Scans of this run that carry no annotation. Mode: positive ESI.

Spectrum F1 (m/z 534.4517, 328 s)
88.113  100 / 251.052  13 / 256.299  8 / 307.107  13 / 312.366  8 / 363.147  5 / 363.171  18 / 363.185  8 / 397.034  5 / 397.055  7
419.229  23 / 439.142  11 / 461.285  4 / 475.264  4 / 475.297  27 / 475.324  6 / 517.345  56 / 517.377  8 / 534.448  96

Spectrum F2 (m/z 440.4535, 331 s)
55.057  2 / 57.074  4 / 59.064  13 / 88.111  3 / 111.113  2 / 125.098  4 / 180.985  3 / 198.986  4 / 240.237  7 / 270.280  4
282.315  6 / 354.364  2 / 354.379  10 / 366.359  3 / 380.266  4 / 382.390  6 / 382.411  16 / 382.426  3 / 384.384  1 / 408.448  2
422.382  2 / 422.400  2 / 422.432  16 / 422.456  8 / 423.276  4 / 423.410  7 / 423.434  5 / 440.456  100

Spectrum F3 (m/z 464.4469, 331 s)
71.087  2 / 74.099  13 / 85.105  4 / 99.117  4 / 111.095  2 / 141.163  10 / 149.023  25 / 167.034  5 / 264.270  25 / 279.163  4
282.280  2 / 289.177  10 / 307.187  10 / 339.342  2 / 343.010  7 / 408.371  2 / 429.373  21 / 429.412  3 / 447.344  100 / 447.411  7
464.447  72

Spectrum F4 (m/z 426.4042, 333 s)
59.063  62 / 88.114  1 / 111.079  6 / 123.122  3 / 282.307  6 / 282.315  5 / 282.332  10 / 284.287  7 / 298.316  9 / 301.153  5
326.350  4 / 336.362  6 / 354.374  3 / 368.350  43 / 368.393  8 / 370.356  6 / 370.378  12 / 380.394  2 / 408.377  3 / 408.410  16
408.428  8 / 408.441  2 / 409.367  14 / 409.407  43 / 426.399  100

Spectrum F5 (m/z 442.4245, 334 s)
59.052  3 / 59.064  5 / 88.114  44 / 89.116  12 / 102.132  4 / 123.118  4 / 142.129  2 / 280.308  4 / 282.315  13 / 298.312  12
312.373  6 / 352.386  2 / 354.367  3 / 354.392  9 / 355.378  5 / 366.371  8 / 366.387  3 / 368.355  14 / 384.385  100 / 393.368  3
424.420  11 / 425.320  3 / 425.357  7 / 425.407  3 / 425.418  2

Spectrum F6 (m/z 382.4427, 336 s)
57.074  4 / 102.127  2 / 130.123  2 / 255.144  2 / 282.315  2 / 284.296  74 / 296.327  2 / 298.336  2 / 337.371  2 / 340.372  2
341.359  5 / 364.363  3 / 382.438  100

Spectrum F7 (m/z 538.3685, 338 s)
131.086  8 / 133.102  2 / 235.151  3 / 237.163  100 / 284.199  2 / 355.243  8 / 473.323  11 / 508.358  3 / 538.368  69

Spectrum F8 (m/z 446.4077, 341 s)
59.062  6 / 84.080  2 / 100.072  3 / 185.113  6 / 186.120  8 / 280.296  2 / 282.310  29 / 296.327  15 / 299.255  4 / 324.324  28
343.201  5 / 402.368  2 / 411.332  4 / 428.393  100 / 429.383  20

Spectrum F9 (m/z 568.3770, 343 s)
131.085  7 / 133.100  4 / 207.116  3 / 221.131  2 / 222.139  3 / 235.147  4 / 237.163  94 / 253.152  2 / 298.350  4 / 353.219  3
353.235  2 / 355.240  7 / 473.323  21 / 508.345  2 / 510.526  2 / 538.359  3 / 568.376  100

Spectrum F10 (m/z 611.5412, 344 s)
59.063  2 / 59.069  1 / 69.072  1 / 111.116  1 / 125.139  1 / 298.346  16 / 299.348  19 / 313.341  1 / 383.319  1 / 387.110  2
443.174  3 / 443.194  3 / 499.235  17 / 551.408  2 / 553.349  1 / 555.305  11 / 594.459  1 / 611.543  100

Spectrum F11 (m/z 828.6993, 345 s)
298.347  100 / 645.479  2

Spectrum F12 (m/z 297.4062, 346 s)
93.032  2 / 121.027  2 / 122.029  4 / 149.023  100 / 150.026  91 / 205.088  9 / 206.091  25 / 279.163  3 / 280.163  39

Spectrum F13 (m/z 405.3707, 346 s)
209.154  3 / 251.197  10 / 293.245  22 / 298.349  1 / 405.369  100

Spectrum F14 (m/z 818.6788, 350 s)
184.075  3 / 298.347  100 / 629.536  4 / 675.536  2 / 760.586  5 / 818.680  27

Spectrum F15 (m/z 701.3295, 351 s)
184.073  12 / 575.503  100

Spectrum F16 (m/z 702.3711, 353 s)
184.074  34 / 185.076  3 / 280.263  16 / 280.288  2 / 282.280  25 / 298.345  2 / 308.294  14 / 311.262  2 / 312.365  15 / 313.284  5
364.248  3 / 505.457  2 / 575.505  10 / 576.513  100 / 604.535  4 / 685.575  4 / 700.312  2

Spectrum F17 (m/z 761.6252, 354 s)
184.074  30 / 576.510  6 / 577.524  3 / 620.536  4 / 703.575  100

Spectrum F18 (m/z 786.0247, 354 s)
184.074  33 / 185.077  14 / 186.076  7 / 262.050  5 / 298.351  7 / 352.278  2 / 395.402  3 / 578.529  3 / 600.502  3 / 601.517  100
603.525  3 / 603.549  5 / 725.546  5 / 725.572  2 / 786.022  6

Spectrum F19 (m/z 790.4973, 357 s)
369.352  5 / 404.387  2 / 603.536  18 / 604.540  28 / 605.542  100 / 649.512  10

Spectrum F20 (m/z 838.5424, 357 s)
651.535  5 / 652.540  9 / 653.548  100 / 697.520  80 / 838.548  98

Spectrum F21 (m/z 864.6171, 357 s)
184.072  3 / 677.547  3 / 678.556  7 / 679.564  100 / 806.570  25

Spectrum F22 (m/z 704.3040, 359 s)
125.000  3 / 184.073  100 / 185.075  21 / 686.564  5 / 702.328  2

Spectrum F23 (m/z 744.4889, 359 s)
184.073  28 / 601.520  100 / 603.529  3 / 727.526  10

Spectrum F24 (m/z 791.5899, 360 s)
184.072  3 / 369.352  5 / 370.355  5 / 603.535  4 / 604.540  36 / 605.543  30 / 606.546  100 / 650.516  3 / 733.558  3

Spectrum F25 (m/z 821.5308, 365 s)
184.074  36 / 185.076  3 / 198.083  8 / 292.298  4 / 338.305  21 / 339.314  27 / 385.276  74 / 386.280  100 / 437.283  7 / 578.540  11
632.541  9 / 649.505  6 / 678.570  9 / 732.545  6 / 733.560  34 / 734.537  15 / 734.573  65 / 803.547  10

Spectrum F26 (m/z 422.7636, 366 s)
110.061  11 / 163.014  3 / 282.318  4 / 295.197  12 / 352.394  11 / 367.194  100 / 380.392  22 / 394.405  7 / 404.390  58 / 405.359  2
419.250  6 / 419.270  2 / 421.064  3 / 422.761  32

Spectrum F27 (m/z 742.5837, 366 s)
184.073  6 / 250.251  2 / 262.252  17 / 280.263  2 / 532.509  6 / 544.509  29 / 546.523  4 / 562.517  39 / 580.527  4 / 599.502  2
601.513  14 / 627.532  2 / 724.569  100 / 742.574  88

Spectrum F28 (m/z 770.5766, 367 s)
184.073  14 / 627.534  17 / 711.430  4 / 753.531  1 / 770.566  100

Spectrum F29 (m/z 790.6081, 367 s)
184.072  14 / 369.351  3 / 603.533  5 / 604.537  8 / 605.543  36 / 649.517  3 / 732.554  100

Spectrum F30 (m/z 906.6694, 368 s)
629.550  100 / 732.553  5 / 806.566  4 / 889.579  16

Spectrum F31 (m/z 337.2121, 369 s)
59.063  100 / 201.046  3 / 279.091  10 / 337.214  76

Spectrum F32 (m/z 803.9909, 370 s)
184.074  23 / 413.245  5 / 413.272  20 / 413.407  6 / 414.268  4 / 599.498  4 / 603.538  5 / 604.537  20 / 617.571  7 / 618.559  100
619.548  9 / 619.566  11 / 621.469  9 / 621.503  18 / 662.550  5 / 683.570  3 / 717.577  4 / 717.620  3 / 718.589  6 / 745.467  26
745.494  3 / 745.526  3 / 782.570  9 / 782.589  19 / 783.565  13 / 783.590  13 / 784.571  7 / 803.996  6

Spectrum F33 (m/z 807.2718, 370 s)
125.000  4 / 184.073  100 / 185.076  21 / 804.991  7

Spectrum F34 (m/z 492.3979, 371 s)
102.128  100 / 119.088  5 / 149.032  3 / 236.229  6 / 264.268  35 / 264.283  11 / 307.117  12 / 363.180  44 / 391.292  19 / 419.230  11
419.250  6 / 419.271  3 / 474.426  12 / 475.299  40 / 475.328  9

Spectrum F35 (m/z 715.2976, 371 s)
184.070  10 / 265.251  2 / 313.270  4 / 314.280  4 / 393.258  3 / 573.471  5 / 573.487  20 / 573.509  2 / 574.492  100 / 574.579  2
589.523  5 / 600.478  3 / 600.508  35 / 698.466  5 / 712.466  2

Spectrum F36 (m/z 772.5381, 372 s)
265.251  1 / 290.285  1 / 336.292  4 / 339.290  28 / 385.276  27 / 388.263  15 / 434.267  2 / 506.292  1 / 508.285  2 / 587.541  3
629.541  1 / 631.510  9 / 754.530  2 / 772.538  100

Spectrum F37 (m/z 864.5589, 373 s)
184.073  9 / 679.567  75 / 721.495  2 / 723.538  16 / 766.645  3 / 782.572  2 / 806.574  100

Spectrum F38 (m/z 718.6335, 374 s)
125.000  4 / 184.073  100 / 185.076  28 / 577.516  5 / 700.586  8 / 716.302  3

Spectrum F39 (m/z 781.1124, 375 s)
146.984  13 / 184.072  33 / 185.080  4 / 262.251  6 / 478.337  6 / 575.505  29 / 576.508  15 / 591.547  4 / 597.486  92 / 598.491  45
600.581  6 / 618.571  5 / 621.485  9 / 623.490  6 / 624.520  10 / 625.512  7 / 721.481  100 / 722.478  47 / 722.566  4 / 758.573  38
759.547  3 / 759.570  6 / 760.430  7 / 760.572  7 / 761.565  10 / 761.587  3 / 764.546  4

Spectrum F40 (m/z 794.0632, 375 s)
184.072  62 / 185.072  4 / 313.281  4 / 339.293  6 / 526.318  7 / 599.493  11 / 608.560  6 / 620.521  3 / 621.498  19 / 622.494  13
623.496  7 / 624.510  27 / 651.530  6 / 696.489  3 / 699.259  6 / 733.561  6 / 745.488  24 / 746.477  4 / 746.527  5 / 758.575  14
759.549  3 / 780.521  5 / 780.584  3 / 781.581  3 / 782.569  100 / 783.573  87 / 785.596  3 / 794.052  34

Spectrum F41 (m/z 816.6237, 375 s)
184.073  12 / 630.555  2 / 631.557  13 / 758.572  100 / 816.612  31

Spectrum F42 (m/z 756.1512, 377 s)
184.074  32 / 185.074  3 / 264.272  3 / 341.303  12 / 435.293  3 / 549.492  2 / 572.454  2 / 576.573  6 / 615.534  8 / 627.533  100
696.471  3 / 697.479  3 / 738.618  7 / 738.642  7 / 739.516  9 / 739.536  5 / 753.579  4 / 754.502  2 / 754.562  3

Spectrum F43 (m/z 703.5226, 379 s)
184.073  70 / 522.523  4 / 523.528  17 / 540.538  5 / 541.539  26 / 577.519  100 / 685.573  4

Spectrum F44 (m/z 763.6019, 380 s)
184.073  12 / 185.077  2 / 186.078  1 / 577.518  1 / 578.525  13 / 579.540  1 / 601.559  1 / 622.497  1 / 622.550  1 / 623.505  2
720.460  1 / 763.605  100

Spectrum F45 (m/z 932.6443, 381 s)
655.565  100 / 758.575  3 / 915.590  14

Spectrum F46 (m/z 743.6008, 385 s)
184.073  24 / 600.510  5 / 601.517  6 / 602.519  53 / 628.542  7 / 725.576  1 / 743.599  100

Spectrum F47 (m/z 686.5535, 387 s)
149.026  8 / 185.085  6 / 205.093  4 / 279.158  8 / 292.293  8 / 297.234  4 / 297.249  13 / 299.260  30 / 311.260  41 / 313.273  8
323.261  4 / 337.271  4 / 340.398  10 / 376.250  7 / 388.264  25 / 390.268  12 / 390.292  5 / 391.281  28 / 413.292  39 / 422.260  9
427.312  4 / 441.324  35 / 523.476  100 / 537.487  11 / 545.480  3 / 545.502  22 / 668.493  4 / 669.472  10

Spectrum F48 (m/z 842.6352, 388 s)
184.073  11 / 656.571  2 / 657.572  13 / 701.547  4 / 784.586  100 / 842.632  25

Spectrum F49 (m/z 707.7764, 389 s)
184.072  31 / 185.074  7 / 340.393  100 / 564.500  3 / 566.517  5 / 707.781  14

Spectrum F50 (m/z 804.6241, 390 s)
184.072  10 / 605.550  100 / 619.546  3 / 621.484  4 / 663.527  2 / 746.568  49

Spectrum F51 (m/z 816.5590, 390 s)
184.072  13 / 631.566  100 / 675.535  96 / 758.571  6

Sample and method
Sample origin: Mus musculus
Time: 24 weeks of age
Strain: C57BL/6
Material: sciatic nerve
Treatment: high-fat diet, diet reversed to control
Dataset: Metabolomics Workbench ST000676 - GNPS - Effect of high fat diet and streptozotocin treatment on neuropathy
